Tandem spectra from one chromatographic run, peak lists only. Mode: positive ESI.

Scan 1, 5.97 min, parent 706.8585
strong (>30%): 398.3277 560.3281 561.3209
medium (5-30%): 380.3306 399.3088 562.2829
weak (<5%): 366.3279 367.3109 381.3279 384.4496 400.3468 704.4163

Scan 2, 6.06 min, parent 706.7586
strong (>30%): 398.3182 560.3442
medium (5-30%): 380.2723 399.3153 561.3177 562.2995
weak (<5%): 366.3131 381.3020 400.3205 545.3967 574.3352 586.2948 688.4109

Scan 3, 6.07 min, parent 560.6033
strong (>30%): 398.3327
medium (5-30%): 366.2147 380.3256 381.3220 399.3229 400.4836 541.2114
weak (<5%): 157.0911 366.4463 367.3536 384.3057 431.7432 471.0705 498.1469 516.5546 542.1774 543.1493 544.3077

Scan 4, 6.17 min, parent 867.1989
strong (>30%): 398.2921 706.4280 707.4432 720.4293 721.4284 722.4005 864.4898
medium (5-30%): 399.3135 412.4238 560.4005 708.4587 718.4252 719.4598 723.4193 865.4977
weak (<5%): 380.3684 782.3724 850.4149

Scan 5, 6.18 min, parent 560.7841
strong (>30%): 398.2936
medium (5-30%): 380.3139 381.3854 399.2667 400.2536 541.1113 542.1021 543.0899 544.2377
weak (<5%): 249.0197 366.2668 375.0511 382.4634 383.2287 416.1014 457.1761 517.3660 528.3521

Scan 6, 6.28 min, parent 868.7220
strong (>30%): 836.4405 850.4603 851.4355
medium (5-30%): 722.3788 723.4300 780.4639 837.4038 838.4272 852.4701 866.5381
weak (<5%): 380.3986 704.3755 706.4027 720.3967 721.3329 724.4043 808.4235 822.4208

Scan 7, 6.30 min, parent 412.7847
strong (>30%): 150.1759 204.1417 267.0652 309.1578 382.2860 394.1970 395.1807 396.2433 397.2356
medium (5-30%): 162.0765 185.2375 196.9596 268.1068 283.1107 328.8680 365.1977 393.0475 403.3968

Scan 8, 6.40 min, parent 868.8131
strong (>30%): 706.4210 722.4024 836.4734 849.4523 850.4379 851.4566 866.4767
medium (5-30%): 315.1659 380.3559 395.3376 398.3151 413.3426 414.2288 707.4416 721.3949 723.3740 837.4036 852.3953

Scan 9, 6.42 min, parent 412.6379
strong (>30%): 190.0499 191.0637 283.1155 284.1692 393.2953 394.1226 395.1656 396.2644
medium (5-30%): 150.1912 162.0577 163.0990 267.0901 285.2663 289.1458 368.2651 375.2205 408.3779 410.1970

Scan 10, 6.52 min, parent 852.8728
strong (>30%): 706.4182 707.4021
medium (5-30%): 398.3394 708.3934
weak (<5%): 380.2975 399.3253 560.3931 561.3030 708.5461 850.5023

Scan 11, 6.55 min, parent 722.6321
strong (>30%): 380.3186 413.3224 690.4156 703.2958 704.3646
medium (5-30%): 251.1839 377.2608 381.2492 395.2437 576.2636 577.2215 659.1516 660.1067 676.2548 676.9141 691.3678 705.4319 720.3325

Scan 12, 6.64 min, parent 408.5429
strong (>30%): 190.0512 283.1296
medium (5-30%): 134.1052 162.0514 195.1066 277.2581 289.0706 389.1744 390.1598
weak (<5%): 119.0506 251.1894 288.3032 295.1490 361.1111 371.2561 379.1958 391.1177 392.1794

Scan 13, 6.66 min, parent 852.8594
strong (>30%): 706.4058 707.3862
medium (5-30%): 398.3367 708.3774
weak (<5%): 366.2877 380.3445 399.3566 560.3372 561.3287 562.3072 792.5804 794.5853 833.0175 850.4791

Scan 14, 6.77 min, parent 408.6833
strong (>30%): 283.1492 389.2382 390.2471
medium (5-30%): 162.0676 190.0176 251.0809 277.2072 289.0881 305.1614 307.1634 319.2328 361.1037 363.2130 364.2912 371.2885 379.2504 391.2023 392.2566

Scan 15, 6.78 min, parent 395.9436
strong (>30%): 143.1331 152.1490 157.1294 166.1312 171.1240 182.9859 225.1469 243.3030 253.1855 255.0801 269.2874 276.0031 285.0059 325.3614 360.1332 379.1406 381.2820 394.2421

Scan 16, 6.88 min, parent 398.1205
strong (>30%): 157.0116 239.1861 253.1904 327.2691 379.1048 380.2264 382.2688 383.2329
medium (5-30%): 126.1202 131.0729 133.1669 206.1900 210.9909 225.0816 274.2404 275.0418 353.0626 396.3481

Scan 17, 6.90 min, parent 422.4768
strong (>30%): 363.2264 403.1813 405.2525
medium (5-30%): 159.1512 195.1356 213.1334 255.0447 263.1015 265.1658 267.0898 277.1934 293.1132 295.1956 347.1700 377.2480 387.1479 402.2140 404.2141

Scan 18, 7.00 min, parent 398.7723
strong (>30%): 126.1125 128.0496 145.0235 147.1049 157.0501 159.0471 161.1422 172.0729 252.8968 255.1555 327.2885 339.2637 379.1959 380.2644 381.2319
medium (5-30%): 117.1155 144.0418 205.1554

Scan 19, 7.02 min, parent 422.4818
strong (>30%): 263.1444 363.2135 403.2112 404.1965 405.2361
medium (5-30%): 183.0987 209.1132 255.0266 265.0568 266.1483 267.1174 279.1231 281.2103 293.1833 295.1110 364.2314 385.2639 387.2277

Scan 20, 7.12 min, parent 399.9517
strong (>30%): 277.1306 354.2582 380.2767 381.2789 382.2213 398.3117
medium (5-30%): 173.0759 213.0488 237.1426 253.2157 254.1978 255.1068 269.0785 271.2218 353.1162 355.1986 363.2274 383.3266

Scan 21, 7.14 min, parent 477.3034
strong (>30%): 441.2593 459.2574
medium (5-30%): 207.0966 215.0649 259.1158 299.1400 405.2250 411.2419 423.2580 424.3077 442.2963 457.2542 458.3029 460.2294
weak (<5%): 283.1294 365.2009 383.2334 439.2012

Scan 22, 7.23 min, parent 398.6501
strong (>30%): 161.0827
medium (5-30%): 119.1178 126.1465 134.0219 137.1784 142.1465 145.1066 155.1049 159.0471 183.1158 197.0529 199.1454 213.2451 253.1436 364.2094 376.0262 391.9591 395.6783

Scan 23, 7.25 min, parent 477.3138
strong (>30%): 441.2497 458.2365 459.2528
medium (5-30%): 164.0435 281.0659 405.2333 406.2455 411.2988 413.2498 422.2294 423.3230 424.2818 428.2505 439.2417 440.1952 442.2540 457.2285 460.1950

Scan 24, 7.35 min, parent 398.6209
strong (>30%): 161.0991 276.2844 366.1188 379.0453 379.3163 380.1688 381.1833 387.0953 396.3339
medium (5-30%): 123.1328 147.1287 270.1983 325.0237 327.1747 340.1275 382.0532 383.9153 385.7406

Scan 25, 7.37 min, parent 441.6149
strong (>30%): 423.2677
medium (5-30%): 139.1326 223.0873 265.1187 267.1282 281.1207 283.1379 285.1797 297.2055 311.2326 313.1741 323.1946 335.1794 393.2547 405.2485 422.2753 424.2961 425.2415

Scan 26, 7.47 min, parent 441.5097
strong (>30%): 405.2509 423.2699
medium (5-30%): 139.1359 267.1608 281.1218 285.1216 293.1847 295.2003 307.2282 313.1801 315.2393 327.2119 387.1883 393.3123 406.2426 422.2364 424.2638 425.2843

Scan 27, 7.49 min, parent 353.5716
strong (>30%): 324.2103 334.1904 335.2273 336.1144 337.1381
medium (5-30%): 166.1783 177.1943 215.0135 235.0530 253.9489 273.1334 293.7412 293.9648 296.1468 309.1539 316.1958 327.0532 336.2280

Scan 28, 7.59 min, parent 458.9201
strong (>30%): 439.2504 441.2236
medium (5-30%): 311.1703 313.1951 403.2421 405.2585 421.2610 422.2911 423.2693 424.2338 440.2502 442.2285
weak (<5%): 139.1115 267.1825 283.1632 295.1393 325.2311 343.0780

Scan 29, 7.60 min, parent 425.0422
strong (>30%): 283.1296 405.2432 406.2357 407.2394
medium (5-30%): 243.1251 245.0857 265.1391 285.1656 293.2252 295.1596 309.1961 311.1022 326.1366 335.2034 377.2959 389.2551 395.2792 408.2360

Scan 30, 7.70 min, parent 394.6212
strong (>30%): 133.0912 173.0674 204.0348 239.1340 251.1697 255.1583 267.1886 337.1916 346.9312 375.2780 376.2757 377.3363 379.2597
medium (5-30%): 195.0898 237.0350 257.0529 349.0237 378.3587

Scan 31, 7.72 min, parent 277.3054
strong (>30%): 105.0485 107.0858 113.1023 134.0934 135.0762 145.0618 157.1054 159.0826 161.0494 165.0540 171.0441 173.0601 232.9545 247.0715 252.7930 257.1024 259.1108 260.0661

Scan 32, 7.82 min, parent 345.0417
strong (>30%): 187.0958 240.2273 259.1938
medium (5-30%): 188.1250 241.2443 247.0996 254.1925 260.2109 285.2399 314.1957 327.2138 328.2568
weak (<5%): 172.1028 231.2073 257.1080 268.1348 299.2336 301.2755

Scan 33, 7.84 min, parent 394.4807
strong (>30%): 268.1273 364.0391 375.1891 376.1298 377.1989
medium (5-30%): 232.1230 237.1177 249.0537 251.2214 255.1016 265.1417 267.0855 269.0943 276.0914 351.2869 374.9137 376.3857 378.3652

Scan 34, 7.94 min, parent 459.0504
strong (>30%): 207.0909 441.2433
medium (5-30%): 177.0462 189.0870 265.1966 283.1666 301.1261 405.2354 423.2890 424.2560 439.2647 440.2621 442.2200
weak (<5%): 161.1380 208.1316 235.1897 343.2074 411.2177

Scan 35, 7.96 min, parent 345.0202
strong (>30%): 187.0573 240.2128 259.1625 325.1600 327.1971
medium (5-30%): 174.9906 208.9594 213.0404 231.1644 244.9367 275.1766 285.1022 287.1289 297.1092 299.1412 310.9567 328.1179 334.9286

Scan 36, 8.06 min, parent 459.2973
strong (>30%): 439.2737 441.2655
medium (5-30%): 146.1587 207.0901 405.2445 421.2354 423.2690 424.2677 440.2146 442.2038
weak (<5%): 161.0887 227.1563 281.1567 301.1103 313.2084 375.1724 411.2449 422.3360

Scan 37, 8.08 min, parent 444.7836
strong (>30%): 425.2664 427.2952
medium (5-30%): 269.1841 283.2357 285.1639 287.2189 327.1849 407.2501 409.2904 426.2434 428.3029
weak (<5%): 137.1118 267.1561 297.1788 315.1384 367.2533 371.2505 391.2606

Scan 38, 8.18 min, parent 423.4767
strong (>30%): 222.9691 277.1296 295.1404 351.0853 369.0883 407.1699
medium (5-30%): 160.1154 207.0532 224.0841 238.0844 259.1309 319.1304 328.1510 352.2872 355.0437 370.2502 389.2038 405.1846

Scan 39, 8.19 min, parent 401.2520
strong (>30%): 201.0633
medium (5-30%): 129.0692 183.0994 202.0383 311.0734 329.0892 383.1058 384.1882
weak (<5%): 130.1073 147.0938 255.0924 273.0480 312.1129 329.6913 330.0887 347.0836 356.1372 365.1720

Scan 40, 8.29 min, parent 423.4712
strong (>30%): 283.1547 395.2597 405.2278 406.2322 407.2166
medium (5-30%): 215.0723 265.1620 267.1764 281.1216 295.1311 297.2031 309.2257 351.1833 369.1504 387.2584 396.2675 403.1867 404.1581

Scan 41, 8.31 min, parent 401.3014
strong (>30%): 201.0681 329.1081 383.1019
medium (5-30%): 129.0160 167.2172 185.0058 189.0756 238.8402 255.0181 267.9995 269.0496 311.1733 357.0918 368.1429 381.3198 382.1714 384.0991 399.2917

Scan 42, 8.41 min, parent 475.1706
strong (>30%): 437.2189 439.2515 455.2338 456.2463 457.2478 458.2614
medium (5-30%): 374.1056 393.1952 409.2959 411.2430 413.1606 414.1803 419.2511 421.2092 422.3201 427.2143 438.2595 440.2915

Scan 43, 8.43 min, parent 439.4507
strong (>30%): 403.2155 421.2194
medium (5-30%): 265.1692 267.1639 281.1147 283.1571 285.1205 364.2597 375.1801 380.2942 381.2860 393.2105 394.2924 395.3203 404.2137 411.2083 422.2145 423.2769

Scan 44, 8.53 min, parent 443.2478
strong (>30%): 382.3202 383.3305 423.2501 425.2540
medium (5-30%): 405.2417 406.2260 407.2402 424.3301 426.2685
weak (<5%): 269.2094 287.1665 317.0977 333.2381 384.3310 387.1891 395.2666 408.2294 427.2501

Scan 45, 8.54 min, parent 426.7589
strong (>30%): 407.2399 409.2658
medium (5-30%): 267.1577 283.1630 285.1372 287.1648 295.1772 339.1733 357.1508 379.2798 389.2125 391.2691 395.2668 397.2865 408.2478 410.2174
weak (<5%): 173.0783 301.1418

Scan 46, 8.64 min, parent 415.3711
strong (>30%): 119.1110
medium (5-30%): 120.1406 127.0073 133.0846 151.1051 277.0071 295.0829 397.1071
weak (<5%): 134.0667 247.0720 251.0384 258.9361 259.1995 260.0222 279.0519 353.0555 394.0552 407.2406

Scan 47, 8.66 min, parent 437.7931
strong (>30%): 403.2324 421.1966
medium (5-30%): 189.1105 215.1564 225.0715 229.1039 237.0441 243.1355 261.1036 265.0709 267.1680 281.1074 283.1318 284.1411 303.0547 361.1885 375.1873 393.2571

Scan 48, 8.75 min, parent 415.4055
strong (>30%): 119.0931 295.0728
medium (5-30%): 120.1160 127.0189 133.0428 137.0525 151.0271 246.9973 259.0741 277.0840 279.1268 354.1815 395.2592 396.2658 397.1866 405.1291
weak (<5%): 117.0590 307.0288

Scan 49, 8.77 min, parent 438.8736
strong (>30%): 283.1607 285.1628 393.2295 421.2233
medium (5-30%): 245.1506 281.1228 284.1784 286.2183 295.1441 296.1414 309.1882 311.1571 365.2337 375.2404 403.2394 404.2391 422.2006
weak (<5%): 394.2263

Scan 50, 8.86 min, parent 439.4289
strong (>30%): 283.0920 285.1624 421.2214
medium (5-30%): 173.1017 231.1525 245.1488 267.1675 284.1219 311.1128 341.1807 365.1713 375.2037 393.2365 394.2665 403.2504 404.2177 422.1996 423.2756

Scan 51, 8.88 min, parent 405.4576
strong (>30%): 343.1977 361.1846
medium (5-30%): 293.1284 333.2421 344.2214 362.2202
weak (<5%): 205.0874 263.1211 287.1583 289.1270 301.1437 307.1263 315.1670 334.1805 363.2287 377.1871 387.2404 389.2886

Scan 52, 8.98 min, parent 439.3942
strong (>30%): 295.1846 421.2280 422.2297 423.2614
medium (5-30%): 161.1113 173.0883 245.1048 267.1281 283.1540 285.1511 296.1669 375.2022 381.2976 393.2246 394.1760 403.2317 404.2311 420.1055

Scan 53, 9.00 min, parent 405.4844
strong (>30%): 343.1990 361.2166 386.2555 387.1812
medium (5-30%): 198.9897 233.0636 277.0396 281.0522 333.1440 344.1043 347.1989 359.0943 360.3080 362.1392 371.0844 377.1763 388.2027 389.1667

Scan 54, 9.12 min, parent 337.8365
strong (>30%): 319.2202 321.2253
medium (5-30%): 165.1481 303.2186 320.2024
weak (<5%): 149.0844 151.0693 166.1336 175.0703 177.1113 223.0777 235.1566 236.2526 277.1433 301.2056 302.3071 318.1491 327.1781

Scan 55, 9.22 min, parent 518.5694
strong (>30%): 500.2932
medium (5-30%): 184.0487 501.2979
weak (<5%): 185.0135 499.3058 502.2329

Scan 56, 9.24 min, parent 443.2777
strong (>30%): 423.2678 425.2709 426.2932
medium (5-30%): 285.1561 297.1311 311.2117 395.2212 405.2018 407.2757 424.2851
weak (<5%): 269.1408 281.1933 283.1870 293.1658 327.2236 341.1810 406.1837 408.2430

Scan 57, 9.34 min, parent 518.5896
strong (>30%): 500.2558 501.2650
medium (5-30%): 184.0828 370.4430 407.0445 418.0227 456.0900 458.1057 475.0768 480.6817 481.4049 483.2641 484.3787 486.7014 499.1044 499.3170 502.2036 508.0719

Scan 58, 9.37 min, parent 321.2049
strong (>30%): 179.1551 265.1489 301.2181 303.2394
medium (5-30%): 119.0870 121.1322 123.1454 145.1711 177.0954 187.1161 205.1247 247.1447 261.1706 266.1332 275.1711 297.7568 302.1360 304.2971

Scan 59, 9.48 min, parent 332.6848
strong (>30%): 189.0765 191.0745 313.1727
medium (5-30%): 133.1283 145.1120 161.1460 171.0783 173.1632 185.1217 201.1258 221.1054 227.1722 231.1114 247.0921 251.1672 267.2062 295.0953 314.1613

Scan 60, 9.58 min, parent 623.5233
strong (>30%): 369.1387 423.2043 477.1844 495.2248 551.1837 569.1876
medium (5-30%): 295.1369 351.1463 370.1460 424.1900 441.1654 442.2683 478.1686 496.1557 552.1564 570.1571
weak (<5%): 405.2597 553.2428

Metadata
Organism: Fungi
Instrument: amaZon X
Preparation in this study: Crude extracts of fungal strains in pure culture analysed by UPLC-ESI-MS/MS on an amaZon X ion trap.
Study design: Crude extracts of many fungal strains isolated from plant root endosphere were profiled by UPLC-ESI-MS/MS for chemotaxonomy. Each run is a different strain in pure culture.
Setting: root endosphere isolate
Material: crude extract of pure fungal culture
Method: UPLC-ESI-MS/MS, amaZon X
Dataset: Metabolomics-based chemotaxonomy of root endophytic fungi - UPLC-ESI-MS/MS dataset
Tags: Endophytes, Fungi
Accession: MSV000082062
